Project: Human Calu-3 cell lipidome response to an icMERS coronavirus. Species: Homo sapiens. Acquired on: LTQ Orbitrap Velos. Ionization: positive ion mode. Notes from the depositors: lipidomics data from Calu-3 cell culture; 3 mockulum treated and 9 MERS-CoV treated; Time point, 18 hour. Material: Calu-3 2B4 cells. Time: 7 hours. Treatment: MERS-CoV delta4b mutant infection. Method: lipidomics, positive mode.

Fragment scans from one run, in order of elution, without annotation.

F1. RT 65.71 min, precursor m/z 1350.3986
674.534,57
753.599,40
1069.664,30
1085.059,32
1101.001,33
1138.057,32
1189.088,86
1194.979,76
1243.858,35
1247.128,40
1261.652,58
1263.096,74
1333.450,100
1334.538,59

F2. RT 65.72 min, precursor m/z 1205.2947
267.005,26
341.045,40
342.028,25
355.058,89
356.131,36
371.051,100
372.148,26
429.089,58
430.118,28
445.099,65
446.175,44
447.137,34
1117.908,36
1118.931,29

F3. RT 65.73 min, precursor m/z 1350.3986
803.993,15
811.000,15
827.293,14
1026.249,13
1174.289,30
1208.012,15
1230.446,15
1262.056,100
1267.676,27
1290.306,14
1320.194,13
1332.243,45
1333.476,14
1334.548,14

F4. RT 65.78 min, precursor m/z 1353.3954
957.463,17
1043.194,15
1092.348,20
1099.023,15
1176.247,12
1191.784,28
1237.789,14
1265.084,100
1266.023,21
1293.074,39
1294.126,23
1335.273,23
1335.995,16
1336.763,24

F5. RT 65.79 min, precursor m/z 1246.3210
621.364,9
951.031,9
992.074,10
997.000,12
1025.051,12
1028.656,41
1029.623,28
1085.069,10
1158.982,100
1159.969,14
1187.111,12
1203.365,16
1229.115,40
1230.114,14

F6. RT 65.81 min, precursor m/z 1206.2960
328.079,18
357.082,22
374.125,17
447.169,26
521.193,28
1120.001,90
1120.852,38
1121.662,18
1157.359,25
1168.975,16
1172.469,23
1173.285,21
1190.287,100
1191.139,47

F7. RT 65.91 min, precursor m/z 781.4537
263.197,1
277.308,1
319.391,1
340.006,20
389.425,42
406.008,2
407.424,100
424.458,1
656.765,2
657.762,1
721.562,1
762.330,1
763.426,3
764.381,17

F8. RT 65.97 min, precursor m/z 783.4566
305.312,4
339.977,13
340.991,9
342.032,13
389.402,58
390.460,22
391.479,32
407.410,100
408.439,61
409.454,92
723.559,33
724.552,23
764.286,4
766.264,63

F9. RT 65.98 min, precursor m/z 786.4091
125.000,2
168.837,1
184.073,100
294.318,1
313.273,2
339.288,10
367.318,2
383.734,1
392.289,3
395.350,20
423.387,1
451.448,2
673.227,1
786.413,30

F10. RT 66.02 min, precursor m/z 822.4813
184.016,85
465.500,4
493.525,4
518.511,4
548.822,4
681.780,11
724.742,5
762.733,5
763.701,100
778.951,3
779.720,35
803.888,5
804.905,19
805.817,5

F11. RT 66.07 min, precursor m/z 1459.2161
839.551,16
853.505,32
867.480,47
871.446,100
885.484,76
1235.062,30
1249.117,22
1322.247,14
1323.111,59
1336.488,22
1337.210,51
1410.979,77
1424.998,36
1426.921,28

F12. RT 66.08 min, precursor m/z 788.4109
124.999,3
154.076,2
176.117,2
184.073,100
204.201,2
311.736,2
319.937,2
332.030,2
368.216,2
446.347,2
463.183,2
509.373,2
520.951,2
788.414,5

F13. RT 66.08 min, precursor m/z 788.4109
183.982,100
603.525,5
647.634,41
769.782,5
770.772,11

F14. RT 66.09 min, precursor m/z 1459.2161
1160.040,10
1234.054,22
1248.110,28
1262.125,12
1321.235,11
1322.115,56
1335.242,18
1336.145,100
1351.352,8
1352.151,26
1409.482,15
1410.169,52
1424.092,68
1426.131,28

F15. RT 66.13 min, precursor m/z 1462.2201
587.565,27
589.724,36
601.663,36
861.565,75
863.479,46
873.681,47
875.565,100
886.702,22
887.652,26
1236.588,23
1325.034,38
1339.206,34
1413.229,36
1427.182,27

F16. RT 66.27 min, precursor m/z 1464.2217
194.114,7
213.263,7
256.958,12
274.968,100
344.349,7
479.205,8
589.518,35
601.518,47
623.273,7
702.411,6
884.259,6
958.613,6
1281.685,6
1427.201,7

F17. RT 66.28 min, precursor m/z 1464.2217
587.751,1
589.675,5
601.544,6
603.666,1
845.495,1
849.565,1
861.559,4
863.489,17
864.490,1
875.509,18
876.393,1
877.549,2
889.605,1
1464.206,100

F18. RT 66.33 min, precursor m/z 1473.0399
851.492,11
853.466,50
854.486,46
869.517,12
870.535,20
871.505,100
872.493,100
879.493,57
880.546,57
881.602,12
897.525,90
898.505,90
899.565,16
900.543,21

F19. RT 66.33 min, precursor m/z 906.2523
147.065,21
149.045,34
184.073,31
221.084,71
225.042,28
281.051,58
285.009,19
299.061,26
341.017,92
355.069,100
359.028,42
400.983,19
415.036,19
429.088,32

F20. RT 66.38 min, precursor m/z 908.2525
147.065,33
149.045,56
207.032,27
221.084,100
225.042,36
281.050,64
299.061,31
341.017,91
342.018,43
343.015,51
355.069,98
356.069,46
357.067,56
359.028,43

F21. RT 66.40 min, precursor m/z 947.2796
601.238,13
633.956,15
695.464,12
785.056,13
859.716,15
862.767,16
865.924,28
886.771,17
888.954,42
919.774,14
928.902,100
929.932,92
930.821,15
933.832,17

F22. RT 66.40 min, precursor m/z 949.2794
582.948,18
616.686,30
757.458,28
774.856,20
782.831,26
806.287,32
863.495,24
864.805,100
888.838,28
890.954,25
908.345,47
913.846,28
918.711,18
934.950,18

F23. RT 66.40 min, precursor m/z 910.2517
149.045,62
221.084,94
222.085,38
223.080,45
281.051,56
283.048,46
341.017,58
342.018,55
343.015,87
355.069,69
356.070,55
357.067,100
358.067,35
361.025,43

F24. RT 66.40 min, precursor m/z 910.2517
283.032,10
341.018,15
342.016,13
343.015,23
355.075,31
356.077,28
357.072,46
358.046,17
359.047,12
429.116,43
430.112,48
431.089,100
432.084,43
433.074,36

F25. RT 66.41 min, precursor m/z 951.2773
535.123,40
729.012,25
789.855,24
863.100,45
864.066,65
865.874,100
866.876,55
891.055,32
892.902,27
893.796,25
915.549,27
933.094,65
933.964,36
936.974,26

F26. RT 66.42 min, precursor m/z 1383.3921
341.096,13
355.052,34
356.232,21
357.190,11
429.083,47
430.130,14
431.241,12
503.253,24
1296.131,19
1297.091,11
1333.726,17
1335.186,100
1348.422,11
1349.414,28

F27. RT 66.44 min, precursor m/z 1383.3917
325.097,9
341.119,12
355.097,29
356.073,14
429.176,52
430.224,18
503.245,10
504.264,15
1294.964,38
1296.081,8
1323.459,7
1332.564,14
1334.238,100
1348.423,31

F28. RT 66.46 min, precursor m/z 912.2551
149.045,60
221.084,75
222.084,44
223.080,65
283.048,55
342.018,43
343.015,98
344.015,56
345.012,50
356.070,47
357.067,100
358.067,61
359.064,55
361.026,48

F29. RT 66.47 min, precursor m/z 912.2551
343.044,9
344.039,6
355.092,7
356.087,8
357.089,19
358.082,13
359.066,11
429.129,7
430.153,12
431.151,32
432.135,26
433.109,28
434.102,10
912.247,100

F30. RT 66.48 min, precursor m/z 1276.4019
355.123,15
429.091,6
1027.146,7
1041.086,7
1099.977,8
1101.057,11
1115.165,23
1186.276,12
1188.436,17
1189.095,100
1218.411,10
1233.367,7
1259.153,25
1260.103,8
